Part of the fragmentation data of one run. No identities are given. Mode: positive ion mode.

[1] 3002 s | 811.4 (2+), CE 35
666.1 25
666.9 4
679.8 37
680.5 42
722.6 20
728.1 6
736.5 100
737.4 15
788.1 18
789.0 4
793.1 5
794.0 4
994.4 4
995.4 3
1065.4 10
1066.4 6
1164.5 21
1165.5 14
1166.5 5
1221.5 11
1222.5 9

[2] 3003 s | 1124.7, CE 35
864.4 3
994.5 5
995.5 8
1038.6 6
1065.5 47
1066.5 100
1067.5 6
1096.6 4
1105.6 10
1106.6 26

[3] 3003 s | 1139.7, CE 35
1010.5 5
1053.5 5
1081.5 100
1082.6 7
1121.5 38

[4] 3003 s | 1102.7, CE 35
339.2 15
372.2 6
485.3 19
486.2 18
487.1 5
504.3 8
514.2 5
536.2 5
598.2 5
607.3 13
608.3 6
647.3 34
648.2 20
665.2 94
666.3 100
892.4 13
971.5 9
988.4 5
1043.4 7
1044.5 20
1083.7 15
1084.6 35

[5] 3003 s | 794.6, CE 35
267.2 4
283.2 4
337.2 12
365.1 6
383.5 5
397.4 4
417.1 5
433.3 7
457.5 6
467.5 4
505.2 6
521.2 5
523.4 9
569.5 6
581.2 7
597.4 19
615.5 100
684.2 6
721.3 8
735.4 7
736.9 17
771.9 11

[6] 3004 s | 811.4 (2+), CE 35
665.8 13
666.5 13
671.3 3
680.0 73
680.9 11
722.6 15
723.4 3
727.7 6
736.5 100
737.5 17
788.0 19
788.9 3
793.2 8
794.0 5
994.3 6
1065.4 9
1066.4 5
1164.5 20
1165.5 12
1166.5 5
1221.5 11
1222.5 7

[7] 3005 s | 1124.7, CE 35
863.3 5
864.5 4
994.5 9
995.5 8
1037.7 6
1038.6 5
1065.5 93
1066.6 100
1067.5 5
1095.6 4
1096.6 5
1105.6 22
1106.6 27

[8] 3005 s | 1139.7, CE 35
1010.6 4
1053.5 5
1081.5 100
1082.6 8
1121.5 40
1122.6 4

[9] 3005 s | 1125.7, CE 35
864.6 3
995.6 8
996.6 6
1038.6 5
1039.6 5
1066.6 100
1067.6 71
1096.6 3
1106.5 23
1107.6 22

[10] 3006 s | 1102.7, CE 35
339.3 9
372.2 7
391.2 7
485.3 23
486.2 24
487.2 5
504.3 8
607.3 9
608.4 11
633.2 5
647.2 28
648.2 31
665.4 94
666.4 100
892.5 8
893.4 7
971.4 7
989.5 6
1044.0 22
1044.6 13
1083.9 5
1084.6 44

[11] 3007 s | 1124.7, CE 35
863.4 4
864.4 3
949.6 3
994.6 7
995.6 8
1037.5 6
1038.6 6
1065.5 94
1066.6 100
1067.6 4
1096.6 3
1105.6 23
1106.6 26

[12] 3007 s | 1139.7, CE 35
1010.5 6
1053.6 5
1081.5 100
1082.6 7
1121.5 39
1122.6 4

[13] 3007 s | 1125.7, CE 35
864.5 3
995.6 8
996.6 7
1038.7 5
1039.7 7
1066.0 17
1066.6 71
1067.6 100
1068.6 4
1097.7 3
1106.6 18
1107.6 27

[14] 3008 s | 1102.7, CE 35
339.1 5
485.2 16
486.3 18
487.2 6
504.3 7
505.3 7
607.1 5
608.2 10
637.2 5
647.2 19
648.3 23
665.2 75
666.4 100
746.3 4
891.4 4
892.6 10
971.4 4
989.1 5
1043.5 13
1044.5 16
1083.6 5
1084.6 34

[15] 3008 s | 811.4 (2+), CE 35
308.3 5
666.1 29
667.0 6
680.0 95
681.0 19
722.6 25
723.5 5
727.7 13
736.3 72
737.0 100
788.1 25
789.0 6
793.1 11
794.1 6
994.3 7
1065.4 11
1066.5 10
1164.5 28
1165.5 23
1166.5 6
1221.4 14
1222.5 11

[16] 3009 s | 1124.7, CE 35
864.5 4
994.6 5
995.5 10
1037.7 4
1038.6 6
1065.7 68
1066.6 100
1067.5 6
1096.7 4
1105.6 11
1106.6 30

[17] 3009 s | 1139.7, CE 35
1010.5 4
1053.5 5
1081.5 100
1082.5 6
1121.5 37

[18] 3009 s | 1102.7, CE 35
339.3 8
485.4 21
486.3 27
504.1 8
505.1 5
607.3 13
608.3 7
647.3 29
648.3 29
665.3 92
666.3 100
834.3 7
874.3 7
891.4 6
892.3 16
893.4 13
971.6 6
988.9 6
1043.8 10
1044.5 18
1083.9 14
1084.6 50

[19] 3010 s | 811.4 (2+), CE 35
666.0 24
666.8 5
680.0 70
680.9 14
722.7 17
727.6 6
728.2 3
728.9 3
736.6 100
737.4 21
788.1 16
789.0 4
793.5 7
994.4 5
1065.4 9
1066.4 5
1164.4 20
1165.4 15
1166.4 5
1221.6 11
1222.5 10

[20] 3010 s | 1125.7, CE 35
995.8 5
996.6 7
1039.6 7
1065.8 5
1066.7 48
1067.6 100
1068.5 5
1097.6 3
1106.6 9
1107.6 30

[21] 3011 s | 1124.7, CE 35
863.5 4
994.5 7
995.5 8
1037.5 4
1038.5 6
1065.5 73
1066.6 100
1067.6 4
1095.6 3
1096.6 3
1105.6 17
1106.6 26

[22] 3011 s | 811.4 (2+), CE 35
308.2 3
666.1 23
679.8 37
680.5 39
722.7 19
723.4 4
728.1 6
736.6 100
737.5 19
787.8 8
788.5 11
793.2 7
794.0 5
994.4 4
995.4 4
1065.4 10
1066.5 7
1164.5 19
1165.5 16
1166.6 4
1221.5 10
1222.5 10

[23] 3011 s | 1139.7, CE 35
1010.5 5
1053.5 4
1081.5 100
1082.6 7
1121.5 38

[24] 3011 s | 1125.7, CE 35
995.6 5
996.5 8
1038.8 3
1039.6 6
1066.5 48
1067.6 100
1068.5 3
1097.6 4
1106.5 8
1107.5 28

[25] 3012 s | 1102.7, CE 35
339.2 5
485.3 24
486.4 19
487.4 6
504.1 4
514.3 5
607.5 11
608.4 9
647.2 20
648.3 26
665.2 74
666.2 100
835.4 4
891.5 5
892.4 9
893.3 5
971.3 8
989.5 5
1044.3 21
1074.4 4
1084.0 10
1084.6 40

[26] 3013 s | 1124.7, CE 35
864.5 4
994.6 5
995.6 8
1038.6 7
1065.5 52
1066.5 100
1067.6 5
1096.6 4
1105.6 12
1106.6 27

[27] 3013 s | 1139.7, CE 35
1010.4 5
1053.5 6
1081.5 100
1082.6 6
1121.5 39

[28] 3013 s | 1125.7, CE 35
865.5 3
995.8 4
996.6 8
1039.6 6
1066.8 40
1067.6 100
1068.7 4
1097.7 4
1106.9 8
1107.6 29

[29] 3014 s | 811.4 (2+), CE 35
666.1 19
667.0 5
680.1 68
681.0 14
722.3 7
723.0 15
727.7 5
728.4 5
736.6 100
737.5 21
788.2 16
789.1 5
793.2 5
794.0 6
994.5 4
1065.4 7
1066.4 6
1164.5 22
1165.5 13
1166.6 5
1221.5 9
1222.6 11

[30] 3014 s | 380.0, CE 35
310.1 13
311.2 45
312.0 100

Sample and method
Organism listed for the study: Spinacia oleracea
MS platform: LTQ-FT (Thermo Fisher Scientific)
Sample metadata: organism: Spinacia oleracea; tissue: leaf; treatment: normal film
Repository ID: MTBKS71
